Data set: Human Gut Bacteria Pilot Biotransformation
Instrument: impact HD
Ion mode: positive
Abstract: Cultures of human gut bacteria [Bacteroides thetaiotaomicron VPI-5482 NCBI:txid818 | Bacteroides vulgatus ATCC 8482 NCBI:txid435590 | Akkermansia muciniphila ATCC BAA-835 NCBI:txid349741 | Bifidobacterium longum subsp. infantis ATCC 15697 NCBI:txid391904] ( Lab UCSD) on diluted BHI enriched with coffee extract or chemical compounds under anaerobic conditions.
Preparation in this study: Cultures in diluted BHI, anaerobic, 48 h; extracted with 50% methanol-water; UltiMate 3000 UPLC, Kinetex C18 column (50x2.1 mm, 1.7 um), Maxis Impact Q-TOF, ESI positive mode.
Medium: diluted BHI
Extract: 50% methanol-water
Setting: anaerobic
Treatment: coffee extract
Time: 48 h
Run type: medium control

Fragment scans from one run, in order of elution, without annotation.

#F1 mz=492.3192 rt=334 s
strong (>30%): 251.0258 307.0928 363.1604
medium (5-30%): 308.0969 364.1644 419.2266 420.2325 441.2169
weak (<5%): 186.9658 252.0317

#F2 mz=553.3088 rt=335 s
strong (>30%): 307.0934 363.1602
medium (5-30%): 251.0245 308.0963 364.1638 419.2255 420.2301
weak (<5%): 365.1666 475.2915

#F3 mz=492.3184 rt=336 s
strong (>30%): 251.0249 307.0934 363.1611
medium (5-30%): 252.0274 308.0965 364.1630 419.2271 420.2276 441.2075
weak (<5%): 147.0815 162.0168 365.1686 475.2917

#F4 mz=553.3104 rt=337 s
strong (>30%): 307.0930 363.1606
medium (5-30%): 228.9595 251.0241 308.0974 364.1657 365.1680 419.2241 420.2292 475.2893
weak (<5%): 325.1075 550.6321

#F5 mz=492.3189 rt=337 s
strong (>30%): 251.0256 307.0931 363.1590
medium (5-30%): 104.9483 308.0980 364.1636 419.2249 420.2330
weak (<5%): 128.9129 186.9648 252.0285 365.1686 441.2095 475.2858

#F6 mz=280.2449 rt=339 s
strong (>30%): 95.0398 98.9308 105.0238
medium (5-30%): 194.9688

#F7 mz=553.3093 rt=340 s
strong (>30%): 307.0927 363.1603
medium (5-30%): 184.8563 220.9588 222.9397 228.9608 251.0228 364.1642 419.2325 420.2255 475.2958 550.6334 551.3568 551.6224

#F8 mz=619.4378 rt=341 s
strong (>30%): 540.0032 619.4391
medium (5-30%): 289.9255 331.9400 351.9504 393.9604 413.9675 415.9622 455.9827 475.9868 477.9834 541.0047 558.0137
weak (<5%): 353.9433

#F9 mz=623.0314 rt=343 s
strong (>30%): 540.0043 558.0121 623.0338
medium (5-30%): 291.9232 351.9482 393.9602 413.9662 415.9644 455.9813 475.9878 477.9843 541.0047 619.4398 620.4464

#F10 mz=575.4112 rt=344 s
strong (>30%): 575.4130
medium (5-30%): 104.9472 186.9653 211.1177 223.1342 307.0975 519.2621
weak (<5%): 128.9150 140.0317 176.0414 184.8586 251.1292 313.1436 520.2708

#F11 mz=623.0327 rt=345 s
strong (>30%): 477.9823 540.0020 558.0132 623.0324
medium (5-30%): 228.9597 331.9399 373.9546 393.9594 413.9674 415.9649 455.9831 475.9867 541.0059 620.4442

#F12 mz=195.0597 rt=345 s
strong (>30%): 138.0290
medium (5-30%): 83.0099 108.9971 110.0268 123.0019 149.9344 150.9371 195.0583

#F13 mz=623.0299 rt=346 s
strong (>30%): 540.0038 558.0147 623.0316
medium (5-30%): 331.9432 351.9437 393.9617 413.9680 415.9618 455.9821 475.9893 477.9840 541.0047 619.4388 620.4432

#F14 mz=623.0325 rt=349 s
strong (>30%): 477.9823 540.0029 623.0299
medium (5-30%): 228.9603 289.9264 331.9417 351.9474 393.9601 413.9662 415.9602 455.9776 475.9887 541.0085 558.0156

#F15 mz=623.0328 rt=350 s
strong (>30%): 477.9836 540.0035 623.0320
medium (5-30%): 228.9581 289.9225 331.9400 351.9442 393.9596 413.9670 415.9674 455.9776 475.9897 541.0098 558.0134

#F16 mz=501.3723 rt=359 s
strong (>30%): 501.3730
medium (5-30%): 104.9489 184.8592 186.9663
weak (<5%): 128.9098 172.9475 174.9991 254.9621 268.9794 337.0952 498.2739

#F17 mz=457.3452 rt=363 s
strong (>30%): 457.3444
medium (5-30%): 184.8596
weak (<5%): 70.0102 455.2350

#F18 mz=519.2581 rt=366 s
strong (>30%): 519.2580
medium (5-30%): 184.8586 186.9687 268.9780
weak (<5%): 104.9480 107.9247 128.9119 145.0243 176.0312 181.0495 271.9572 517.3589

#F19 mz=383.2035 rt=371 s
strong (>30%): 301.1953
medium (5-30%): 104.9470 184.8573 302.1966
weak (<5%): 182.8655

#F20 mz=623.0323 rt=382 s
strong (>30%): 540.0034 623.0327
medium (5-30%): 184.8586 329.9484 351.9454 393.9614 413.9655 415.9634 455.9791 475.9896 477.9825 541.0064 558.0131 559.0183

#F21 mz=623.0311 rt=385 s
strong (>30%): 477.9875 540.0026 623.0291
medium (5-30%): 184.8587 331.9413 353.9594 393.9586 413.9649 415.9659 455.9817 457.9721 475.9930 541.0142 558.0162

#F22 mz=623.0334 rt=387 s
strong (>30%): 540.0023 623.0311
medium (5-30%): 184.8594 331.9395 351.9473 393.9590 413.9652 415.9586 455.9841 475.9889 477.9833 541.0082 558.0154
weak (<5%): 391.9700

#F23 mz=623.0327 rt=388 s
strong (>30%): 477.9847 540.0020 623.0322
medium (5-30%): 184.8576 289.9234 331.9388 393.9609 413.9674 415.9635 455.9818 457.9754 475.9922 541.0102 558.0177

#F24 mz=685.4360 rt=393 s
strong (>30%): 685.4371
medium (5-30%): 184.8596 519.2593
weak (<5%): 182.8618 284.7946 285.7925 286.7999 346.7781 446.7033 520.2639

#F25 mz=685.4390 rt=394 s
strong (>30%): 685.4368
medium (5-30%): 519.2591
weak (<5%): 179.0747 184.8602 346.7702 446.7183 682.4263

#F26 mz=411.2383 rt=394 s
strong (>30%): 329.2294
medium (5-30%): 80.8977 184.8592 330.2367
weak (<5%): 128.9138

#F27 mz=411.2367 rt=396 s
strong (>30%): 329.2280
medium (5-30%): 104.9468 166.9765 181.0502 182.8638 184.8582 330.2285 353.2213 409.1706 409.2091 411.2400

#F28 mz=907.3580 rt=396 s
strong (>30%): 907.3564
weak (<5%): 124.0486 247.1411 349.1554 369.7804 608.6419 887.3791

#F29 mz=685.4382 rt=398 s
strong (>30%): 685.4397
medium (5-30%): 184.8598 519.2552
weak (<5%): 176.0300 284.8005 337.0975 346.7736 347.7689 520.2625 624.4519

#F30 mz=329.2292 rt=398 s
strong (>30%): 184.8592
medium (5-30%): 104.9484 162.8808 185.8605 186.1884 186.8631 186.9662 237.0903 255.0928 326.3615 327.1959 327.3610 329.2244

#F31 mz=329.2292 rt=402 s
strong (>30%): 184.8592
medium (5-30%): 104.9473 185.8610 186.8583 245.0972 326.3611 327.1622 327.3683 329.2309

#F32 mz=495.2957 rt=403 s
strong (>30%): 495.2949
medium (5-30%): 184.8578 413.2556
weak (<5%): 104.9490 185.8588 301.1216 329.2284 377.2589 414.2598 441.2089 493.2713

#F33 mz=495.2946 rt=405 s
strong (>30%): 495.2980
medium (5-30%): 104.9478 184.8612 237.0840 262.8426 266.8761 268.8483 301.1256 329.2355 381.1761 411.0308 413.2576 415.2669

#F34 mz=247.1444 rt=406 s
strong (>30%): 124.0460
medium (5-30%): 125.0503 148.0509 184.8586 185.8586
weak (<5%): 104.9470 107.0174

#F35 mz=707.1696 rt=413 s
strong (>30%): 707.1718
medium (5-30%): 184.8585 284.8010 346.7736
weak (<5%): 162.8734 204.9122 301.0356 355.0595 356.0648 448.7071 467.1796 495.2637 551.3209 664.4535

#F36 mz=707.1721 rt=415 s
strong (>30%): 184.8595 707.1685
medium (5-30%): 132.9510 222.0621 228.9550 284.7950 357.0508 446.7038 495.2501 521.3903 551.3240 607.3855 608.3997 664.4736

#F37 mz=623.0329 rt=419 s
strong (>30%): 184.8592 540.0029 558.0140 623.0319
medium (5-30%): 107.9226 284.8005 331.9385 346.7761 393.9593 415.9667 455.9804 475.9882 477.9837 541.0038

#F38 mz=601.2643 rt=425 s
strong (>30%): 519.2567 520.2595
medium (5-30%): 184.8588 284.7977
weak (<5%): 104.9476 175.0028 185.8602 186.9646 226.8533 339.1029 346.7759 521.2651 599.4605

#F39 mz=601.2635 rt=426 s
strong (>30%): 519.2557
medium (5-30%): 184.8587 520.2623 521.2655 599.4670
weak (<5%): 104.9461 132.9479 224.8594 269.8481 284.7996 346.7955 599.4427

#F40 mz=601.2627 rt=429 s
strong (>30%): 519.2567 520.2596
medium (5-30%): 184.8590 521.2642
weak (<5%): 104.9478

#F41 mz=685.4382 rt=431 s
strong (>30%): 685.4362
weak (<5%): 176.0332 184.8581 242.8218 266.8701 446.7132 519.2574 520.2557 683.3559

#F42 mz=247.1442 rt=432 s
strong (>30%): 124.0461
medium (5-30%): 104.9475 107.0164 148.0498 165.0802 166.9742 184.8614
weak (<5%): 82.8959

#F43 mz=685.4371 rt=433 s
strong (>30%): 685.4382
weak (<5%): 184.8596 346.7827 519.2604 520.2615 521.2626 683.5146

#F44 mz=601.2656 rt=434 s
strong (>30%): 519.2574 520.2596
medium (5-30%): 184.8594 521.2657
weak (<5%): 186.9616 284.7963 346.7769

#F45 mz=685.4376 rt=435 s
strong (>30%): 685.4379
weak (<5%): 104.9465 184.8561 519.2581 520.2607

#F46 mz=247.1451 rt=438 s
strong (>30%): 124.0471
medium (5-30%): 80.8969 104.9468 107.9224 148.0524 165.0795 166.9751
weak (<5%): 83.0089 107.0161 184.8601

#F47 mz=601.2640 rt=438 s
strong (>30%): 519.2582 520.2588
medium (5-30%): 184.8585 186.9673 521.2654
weak (<5%): 104.9459 599.4848

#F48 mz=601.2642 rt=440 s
strong (>30%): 519.2591 520.2604
medium (5-30%): 184.8579 521.2625
weak (<5%): 104.9462 172.9471 186.9645 346.7777 424.7600 599.4499 599.4924

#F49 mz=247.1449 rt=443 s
strong (>30%): 124.0470
medium (5-30%): 80.8980 104.9469 148.0497 165.0811 166.9755 184.8597 185.8606
weak (<5%): 107.0159

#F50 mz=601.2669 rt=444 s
strong (>30%): 519.2579 520.2607
medium (5-30%): 184.8594
weak (<5%): 521.2609

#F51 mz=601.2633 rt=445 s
strong (>30%): 519.2585
medium (5-30%): 520.2623
weak (<5%): 104.9499 184.8600 186.9652 521.2711 599.5030

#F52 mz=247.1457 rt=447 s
strong (>30%): 124.0470
medium (5-30%): 80.8962 82.8948 107.0163 125.0483 148.0501 165.0796 166.9780 184.8577
weak (<5%): 162.0131 185.8607

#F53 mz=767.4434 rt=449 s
strong (>30%): 685.4379 686.4415
medium (5-30%): 102.0824 519.2601 687.4413
weak (<5%): 184.8602 186.9639

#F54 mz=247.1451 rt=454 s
strong (>30%): 124.0467 148.0513 184.8604
medium (5-30%): 104.9471 107.0153 125.0524 162.9654 165.0783 166.9747

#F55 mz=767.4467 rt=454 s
strong (>30%): 685.4387 686.4403
medium (5-30%): 102.0824 184.8562 519.2554 687.4486
weak (<5%): 520.2634 688.4541 765.4234

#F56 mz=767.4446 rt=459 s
strong (>30%): 685.4410 686.4408
medium (5-30%): 102.0817 184.8573 519.2567 687.4493
weak (<5%): 80.8963 104.9489 244.9318 520.2657

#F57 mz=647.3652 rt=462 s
strong (>30%): 647.3652
weak (<5%): 104.9469 132.9481 184.8600 186.9649 205.0925 268.9770 284.7995 337.0925 567.4630 587.5414 588.5472 645.4852 645.5657

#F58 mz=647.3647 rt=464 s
strong (>30%): 647.3651
weak (<5%): 175.0062 176.0346 184.8611 186.9651 346.7679 587.5538 608.4171 609.4268 645.4379 645.5023

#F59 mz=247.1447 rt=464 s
strong (>30%): 124.0468
medium (5-30%): 104.9467 125.0468 148.0521 166.9758 184.8594
weak (<5%): 132.9482

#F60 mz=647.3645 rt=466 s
strong (>30%): 647.3649
medium (5-30%): 608.4183
weak (<5%): 132.9530 162.0165 175.0009 184.8590 323.1674 337.0926 587.5479 588.5543 609.4255 644.4835 645.4661 645.5441
